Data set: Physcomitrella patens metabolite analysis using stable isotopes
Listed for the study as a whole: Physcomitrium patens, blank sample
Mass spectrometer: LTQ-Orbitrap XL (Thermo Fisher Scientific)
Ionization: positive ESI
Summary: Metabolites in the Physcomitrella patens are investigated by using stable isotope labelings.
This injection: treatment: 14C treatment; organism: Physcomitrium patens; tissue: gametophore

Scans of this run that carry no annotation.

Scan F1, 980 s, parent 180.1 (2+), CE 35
287.3 100, 217.2 84, 59.0 72, 58.0 56, 302.2 54, 301.0 51, 216.2 51, 288.3 45, 60.0 43, 303.3 40, 289.2 33, 286.1 33, 218.3 32, 203.2 12, 201.2 11, 151.3 11, 304.2 11, 202.2 10, 219.2 8, 61.1 6, 204.2 4, 244.1 4

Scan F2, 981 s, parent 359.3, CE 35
300.2 100, 244.2 36, 272.3 12

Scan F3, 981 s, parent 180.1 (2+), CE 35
288.3 100, 59.0 77, 303.2 62, 289.2 56, 302.3 55, 287.3 53, 218.2 52, 58.0 49, 60.0 47, 217.2 45, 304.3 34, 219.2 28, 290.3 24, 216.3 18, 301.2 15, 203.2 15, 202.3 15, 61.2 13, 305.3 12, 220.3 10, 204.4 8, 201.3 8

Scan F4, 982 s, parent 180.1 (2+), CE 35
286.2 100, 59.0 76, 216.2 74, 58.0 63, 287.3 54, 301.3 53, 300.3 45, 60.0 37, 302.2 37, 217.2 31, 288.2 26, 218.3 17, 201.1 16, 303.3 15, 202.2 11, 289.4 11, 203.3 6, 304.3 6, 219.3 5, 244.1 5, 150.7 4, 61.1 4

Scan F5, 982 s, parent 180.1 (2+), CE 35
286.2 100, 216.2 83, 287.3 60, 301.2 58, 59.0 53, 58.0 48, 300.3 38, 302.2 35, 60.1 32, 217.2 30, 288.3 24, 201.1 14, 202.2 11, 303.2 11, 218.2 9, 150.7 8, 244.4 5, 203.3 5, 210.2 3

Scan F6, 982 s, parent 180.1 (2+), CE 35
287.3 100, 217.1 76, 59.0 74, 288.3 61, 302.2 59, 301.3 55, 58.1 51, 60.1 46, 216.2 40, 303.3 32, 286.2 31, 218.3 24, 289.3 18, 202.2 15, 203.2 11, 304.3 10, 219.3 9, 300.5 9, 61.1 8, 201.2 6, 245.2 6, 211.3 4

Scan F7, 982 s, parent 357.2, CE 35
300.3 100, 244.2 38, 272.2 12

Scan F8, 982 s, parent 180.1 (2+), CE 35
288.3 100, 59.0 73, 289.3 62, 58.0 57, 217.2 56, 218.2 56, 303.2 55, 302.3 52, 60.1 49, 287.1 48, 304.2 41, 290.3 32, 219.3 21, 216.2 19, 301.5 16, 61.2 14, 204.2 12, 203.2 11, 305.3 8, 246.2 7, 220.2 7, 151.7 7

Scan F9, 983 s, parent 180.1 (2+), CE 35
286.2 100, 216.1 72, 59.0 70, 58.0 58, 287.2 54, 301.3 51, 300.2 36, 60.1 34, 217.2 34, 288.3 32, 302.2 28, 218.3 18, 202.2 17, 201.2 16, 289.4 13, 303.2 13, 244.3 9, 210.2 7, 219.2 6, 203.3 4, 120.2 4, 150.7 3

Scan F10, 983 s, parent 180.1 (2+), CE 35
286.2 100, 216.1 84, 59.0 62, 301.2 60, 287.2 57, 58.0 50, 300.2 48, 217.3 39, 60.0 34, 302.2 33, 288.3 21, 201.1 15, 202.3 11, 218.3 9, 244.3 6, 61.0 6, 303.1 5, 150.8 4, 289.3 4, 245.2 4, 203.3 3

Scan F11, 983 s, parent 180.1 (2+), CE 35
287.2 100, 217.2 70, 59.1 62, 302.3 59, 288.3 52, 60.0 49, 301.3 47, 58.0 46, 216.2 38, 303.3 34, 289.3 24, 286.4 23, 218.2 21, 219.4 11, 61.1 11, 300.3 11, 202.3 10, 203.3 10, 201.4 9, 151.2 7, 245.2 6, 304.3 6

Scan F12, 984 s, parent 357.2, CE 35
300.2 100, 244.2 37, 272.3 12

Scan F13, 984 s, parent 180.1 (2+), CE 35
59.0 100, 288.2 96, 289.3 81, 302.3 71, 218.2 62, 303.3 59, 58.0 55, 217.2 51, 60.1 51, 287.5 48, 304.2 38, 216.3 24, 290.2 21, 219.2 20, 203.2 20, 202.3 11, 305.2 11, 301.3 11, 61.1 10, 286.2 8, 204.1 7, 220.2 7

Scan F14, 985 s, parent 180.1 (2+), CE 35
286.2 100, 216.2 92, 59.0 76, 287.3 63, 58.0 60, 301.2 41, 217.2 40, 60.0 39, 302.3 36, 288.3 33, 300.3 32, 218.2 17, 303.3 16, 201.2 13, 219.2 13, 202.2 10, 289.2 9, 151.1 7, 304.3 6, 210.2 5, 244.2 4, 61.0 4

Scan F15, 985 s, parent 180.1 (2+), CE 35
286.3 100, 216.2 82, 59.0 76, 58.0 56, 301.3 55, 300.3 55, 287.2 49, 60.0 30, 217.2 28, 302.2 28, 288.3 26, 202.2 15, 303.2 12, 201.3 9, 218.2 9, 150.8 6, 244.3 5, 210.1 4, 72.1 4, 151.6 4, 61.0 3

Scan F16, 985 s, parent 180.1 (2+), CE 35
287.2 100, 59.1 67, 217.1 59, 302.2 50, 58.0 47, 288.3 46, 301.3 44, 60.0 40, 216.2 36, 289.4 33, 303.2 29, 218.2 27, 286.2 21, 202.2 14, 304.4 12, 201.3 10, 61.1 9, 203.3 8, 219.3 8, 300.2 6, 210.3 3

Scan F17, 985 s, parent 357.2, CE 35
300.2 100, 244.2 39, 272.3 12

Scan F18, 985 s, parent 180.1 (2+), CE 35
288.2 100, 59.0 87, 302.3 63, 303.2 62, 218.2 59, 289.2 57, 60.0 52, 58.0 47, 217.2 44, 287.4 41, 304.3 39, 290.3 25, 216.1 24, 301.4 22, 219.3 21, 203.2 15, 61.1 13, 202.2 12, 151.7 10, 305.2 9, 220.2 8, 204.1 7

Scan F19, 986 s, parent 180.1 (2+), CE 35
286.2 100, 58.0 83, 216.2 79, 59.1 74, 287.2 50, 300.3 44, 288.2 40, 301.3 38, 60.0 38, 302.3 37, 217.2 25, 303.4 23, 218.2 22, 201.2 18, 289.4 13, 202.1 12, 244.3 7, 203.2 6, 246.5 4, 61.1 3

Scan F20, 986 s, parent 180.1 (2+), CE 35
286.2 100, 216.1 89, 59.0 62, 58.0 58, 300.2 56, 287.2 55, 301.2 54, 217.1 36, 60.0 34, 302.3 26, 288.3 20, 201.1 18, 202.1 14, 150.9 9, 303.2 9, 218.2 8, 244.2 7, 203.2 4

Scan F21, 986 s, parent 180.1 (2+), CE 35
287.2 100, 217.2 73, 59.0 65, 302.2 56, 288.3 55, 58.1 51, 301.2 45, 60.0 44, 303.2 36, 216.2 32, 218.2 27, 286.1 24, 289.4 22, 202.2 11, 245.2 10, 219.3 9, 61.1 9, 300.2 7, 201.3 6, 304.2 6, 151.1 5, 203.2 4

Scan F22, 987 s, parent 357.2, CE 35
300.2 100, 244.2 37, 272.3 12

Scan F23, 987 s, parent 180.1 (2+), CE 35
288.3 100, 59.0 82, 302.3 60, 218.2 60, 303.3 60, 217.2 56, 60.0 54, 58.0 54, 289.4 53, 304.2 36, 287.3 30, 219.3 24, 216.2 20, 290.3 19, 301.2 15, 61.1 13, 202.2 12, 203.2 11, 204.3 10, 305.2 7, 151.6 6, 286.5 6

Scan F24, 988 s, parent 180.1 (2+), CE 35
286.2 100, 216.2 85, 59.0 73, 301.2 52, 58.0 51, 287.2 48, 300.3 43, 60.1 38, 217.3 37, 302.3 31, 288.2 26, 218.2 16, 201.2 16, 303.2 13, 289.3 9, 202.3 9, 304.4 6, 203.3 5, 245.2 5, 244.2 5, 151.4 4, 210.3 3

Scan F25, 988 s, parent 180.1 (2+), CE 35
286.2 100, 216.2 77, 59.0 55, 58.0 49, 287.3 47, 300.4 46, 301.2 43, 302.2 33, 60.1 29, 217.3 29, 288.2 25, 201.2 10, 202.1 9, 303.2 8, 150.8 8, 218.2 6, 244.2 4, 203.2 3

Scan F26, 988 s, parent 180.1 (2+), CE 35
287.2 100, 59.0 68, 217.2 60, 301.3 56, 302.3 55, 58.0 55, 288.2 54, 216.2 53, 60.0 45, 303.2 34, 218.2 28, 286.2 25, 289.3 20, 202.2 15, 300.3 12, 203.1 9, 61.1 8, 304.3 7, 201.2 7, 219.3 7, 244.4 6, 151.4 6

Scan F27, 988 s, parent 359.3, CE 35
300.2 100, 244.2 38, 272.3 13

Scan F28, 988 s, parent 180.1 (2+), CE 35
288.2 100, 59.0 77, 218.2 62, 302.3 57, 289.3 50, 303.3 47, 60.0 47, 217.3 46, 58.0 44, 287.2 33, 304.3 30, 216.2 25, 219.3 21, 290.3 17, 301.5 15, 203.1 13, 61.0 11, 202.2 10, 204.3 6, 151.5 6, 201.3 6, 305.4 5

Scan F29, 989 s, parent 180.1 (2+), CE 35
286.2 100, 216.2 83, 59.0 71, 58.0 59, 287.3 48, 300.3 44, 301.3 41, 60.0 39, 288.3 33, 302.3 33, 217.2 30, 303.2 16, 201.1 16, 218.3 15, 289.2 14, 202.2 11, 304.3 7, 150.6 7, 219.3 6, 61.1 6, 203.2 5, 244.4 4

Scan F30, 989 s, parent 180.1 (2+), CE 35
286.2 100, 216.2 83, 59.0 69, 58.0 55, 301.2 54, 287.2 53, 300.2 48, 217.3 36, 60.0 33, 302.3 32, 288.2 27, 201.3 18, 202.3 11, 218.2 10, 150.6 6, 303.2 6, 244.2 6, 203.2 5, 61.0 4, 210.3 3

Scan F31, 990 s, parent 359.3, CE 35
300.2 100, 244.2 38, 272.3 11

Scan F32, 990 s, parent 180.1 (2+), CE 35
287.2 100, 59.0 72, 217.2 71, 288.2 59, 302.2 59, 301.3 55, 58.0 50, 60.0 42, 216.2 41, 303.2 35, 218.2 25, 286.2 24, 289.3 23, 202.2 12, 203.2 11, 300.3 9, 219.3 8, 304.2 7, 211.3 7, 201.2 6, 61.0 6, 151.3 4

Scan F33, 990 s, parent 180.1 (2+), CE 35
288.3 100, 59.1 75, 217.2 56, 303.2 49, 60.1 49, 289.3 48, 302.2 48, 218.2 45, 58.1 44, 287.3 43, 304.3 40, 219.1 24, 216.3 17, 290.3 16, 305.4 15, 202.2 14, 301.3 12, 220.3 9, 61.1 8, 203.2 8, 163.1 6, 201.2 5

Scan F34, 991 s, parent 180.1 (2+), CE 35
286.2 100, 216.2 77, 59.0 69, 58.0 57, 301.2 50, 287.2 50, 300.3 38, 288.3 32, 60.0 32, 302.3 29, 217.2 29, 218.2 18, 303.3 14, 201.3 12, 289.3 9, 202.1 8, 150.7 8, 304.3 8, 244.2 6, 245.2 5, 203.1 4, 219.3 3

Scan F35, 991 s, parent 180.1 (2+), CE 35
286.2 100, 216.2 86, 59.0 79, 287.3 57, 301.2 57, 300.4 56, 58.0 54, 302.2 36, 217.2 34, 60.0 32, 288.3 30, 201.2 15, 218.3 11, 202.2 8, 303.3 8, 244.2 7, 150.9 7, 203.2 5, 61.1 4, 245.1 4, 83.1 3, 211.2 3

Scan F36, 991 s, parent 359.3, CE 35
300.2 100, 244.2 35, 272.3 12

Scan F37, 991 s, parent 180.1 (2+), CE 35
287.2 100, 59.0 68, 217.2 62, 301.4 52, 288.2 49, 302.3 48, 58.0 46, 60.0 39, 216.1 36, 218.2 29, 303.2 29, 286.2 23, 289.2 21, 202.1 13, 61.0 11, 300.3 11, 219.3 9, 203.3 8, 201.2 7, 304.2 6, 163.1 6, 211.2 5

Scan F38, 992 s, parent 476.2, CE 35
329.1 100, 328.4 25, 291.1 11, 458.2 10, 327.3 6, 301.2 5, 457.4 4, 346.2 4, 347.1 4, 148.1 3

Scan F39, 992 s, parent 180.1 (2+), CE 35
286.2 100, 216.2 72, 59.0 70, 58.0 55, 287.2 54, 301.2 54, 300.2 44, 60.0 36, 302.2 35, 217.2 33, 288.2 29, 201.2 16, 218.2 14, 303.3 13, 289.4 13, 202.2 12, 244.4 8, 304.3 7, 219.2 6, 210.1 6, 150.6 5, 61.1 4

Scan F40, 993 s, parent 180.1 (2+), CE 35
286.2 100, 216.2 77, 301.2 60, 59.0 58, 287.2 51, 58.0 49, 300.3 42, 217.2 38, 60.0 36, 302.2 30, 288.3 25, 201.1 12, 202.2 11, 218.2 10, 303.3 9, 150.8 7, 244.3 7, 72.0 4, 210.2 4

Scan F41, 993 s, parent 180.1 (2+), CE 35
287.2 100, 59.0 88, 217.2 86, 301.4 73, 302.3 65, 288.2 65, 58.0 56, 60.0 50, 216.2 44, 286.4 41, 303.2 40, 289.3 35, 218.2 33, 202.2 23, 203.2 12, 219.2 12, 300.1 11, 163.1 10, 245.2 10, 304.3 10, 61.1 8, 201.2 7

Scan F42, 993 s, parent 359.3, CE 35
300.2 100, 244.2 37, 272.3 11

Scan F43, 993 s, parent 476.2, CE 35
329.1 100, 328.3 24, 458.1 10, 291.1 10, 327.2 5, 346.1 5, 301.1 4, 148.1 4, 457.2 3

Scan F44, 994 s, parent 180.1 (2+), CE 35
286.2 100, 216.2 78, 59.0 68, 58.0 58, 287.2 53, 301.3 49, 217.2 43, 300.3 42, 302.1 32, 60.0 29, 288.3 27, 303.2 17, 218.3 15, 201.2 14, 202.2 12, 289.3 12, 163.1 7, 244.4 6, 150.7 6, 203.2 4, 304.3 4, 219.2 3

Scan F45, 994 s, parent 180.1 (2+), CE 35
286.2 100, 216.2 91, 59.0 64, 58.1 56, 301.2 53, 287.2 52, 300.2 42, 217.2 37, 302.2 33, 60.1 31, 288.4 25, 202.2 16, 201.1 15, 303.3 10, 218.2 10, 150.8 9, 244.2 5, 203.2 4, 210.2 4, 245.2 4, 61.1 3, 163.2 3

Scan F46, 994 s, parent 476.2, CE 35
329.0 100, 291.1 10, 458.2 6, 301.1 4

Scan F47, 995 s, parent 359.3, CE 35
300.3 100, 244.2 37, 272.3 11

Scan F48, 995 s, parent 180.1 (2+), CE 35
287.2 100, 59.1 91, 217.2 83, 302.2 79, 301.3 73, 288.2 71, 58.0 66, 216.3 60, 60.1 57, 286.5 52, 303.2 40, 218.2 40, 163.1 23, 289.4 21, 202.2 14, 219.3 14, 203.2 12, 300.3 11, 304.3 10, 151.2 8, 61.1 7, 201.2 7

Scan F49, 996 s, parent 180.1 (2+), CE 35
286.2 100, 59.0 94, 216.2 94, 58.0 74, 301.2 62, 287.2 60, 300.3 45, 288.2 41, 60.1 38, 302.2 36, 217.2 36, 218.3 22, 303.2 21, 163.1 21, 201.2 20, 202.3 18, 289.4 17, 203.2 10, 150.7 8, 130.1 7, 244.0 6, 61.1 5

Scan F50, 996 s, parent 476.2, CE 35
329.0 100, 291.1 9, 458.0 8, 301.2 4, 148.1 3

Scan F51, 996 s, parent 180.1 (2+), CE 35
286.2 100, 216.2 81, 59.0 65, 58.0 54, 300.2 52, 301.2 51, 287.2 45, 217.2 31, 302.2 31, 60.0 30, 288.3 21, 201.1 16, 202.1 13, 218.3 11, 303.2 9, 150.8 6, 244.3 4, 61.1 4, 203.1 3

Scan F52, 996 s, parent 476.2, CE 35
330.1 100, 329.0 51, 459.1 15, 292.2 8, 291.1 7, 302.2 4, 148.0 4

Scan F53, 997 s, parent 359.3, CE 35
300.2 100, 244.2 38, 272.2 11

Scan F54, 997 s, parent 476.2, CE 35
329.1 100, 330.1 14, 291.1 9, 327.1 5, 458.1 5

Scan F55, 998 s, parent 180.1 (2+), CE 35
286.2 100, 216.1 83, 59.0 59, 301.2 54, 300.3 51, 58.0 49, 287.3 45, 60.1 28, 217.1 20, 302.3 18, 201.2 12, 202.3 9, 150.8 7, 244.3 5, 288.3 4, 218.2 4, 72.0 3, 210.3 3

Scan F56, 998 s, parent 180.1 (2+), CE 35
286.2 100, 216.1 80, 59.0 67, 58.0 53, 301.2 52, 287.2 51, 300.3 44, 302.3 35, 60.0 32, 217.2 30, 288.2 29, 201.2 14, 218.3 9, 303.2 8, 150.8 8, 202.2 7, 244.3 5, 203.2 4, 72.1 3, 245.3 3

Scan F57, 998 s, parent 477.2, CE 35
330.1 100, 329.0 46, 459.1 12, 292.2 9, 291.0 6, 148.1 3, 302.3 3

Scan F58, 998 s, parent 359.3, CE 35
300.2 100, 244.2 35, 272.3 13

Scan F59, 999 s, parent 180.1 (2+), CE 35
286.2 100, 216.2 82, 59.0 68, 58.0 61, 301.2 51, 287.3 49, 217.2 37, 300.2 37, 288.2 34, 60.0 33, 302.3 24, 218.1 17, 303.3 15, 163.2 12, 201.1 11, 289.3 11, 202.1 10, 244.2 10, 210.3 7, 203.3 6, 150.7 6, 304.3 5

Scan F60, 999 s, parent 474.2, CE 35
329.0 100, 291.2 10, 458.1 6, 301.1 5

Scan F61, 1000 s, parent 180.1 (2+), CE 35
286.2 100, 216.2 80, 59.1 74, 287.2 52, 58.0 51, 300.3 44, 301.2 44, 217.2 35, 60.1 34, 288.3 31, 302.2 27, 201.1 14, 218.3 10, 202.2 10, 303.3 9, 210.2 7, 244.2 7, 163.1 5, 150.8 5, 203.2 5, 289.1 3

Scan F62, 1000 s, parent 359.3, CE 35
300.2 100, 244.2 35, 272.3 12

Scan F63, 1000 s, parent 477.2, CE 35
330.1 100, 329.1 63, 459.0 18, 292.2 11, 291.1 7, 148.0 4, 302.2 3
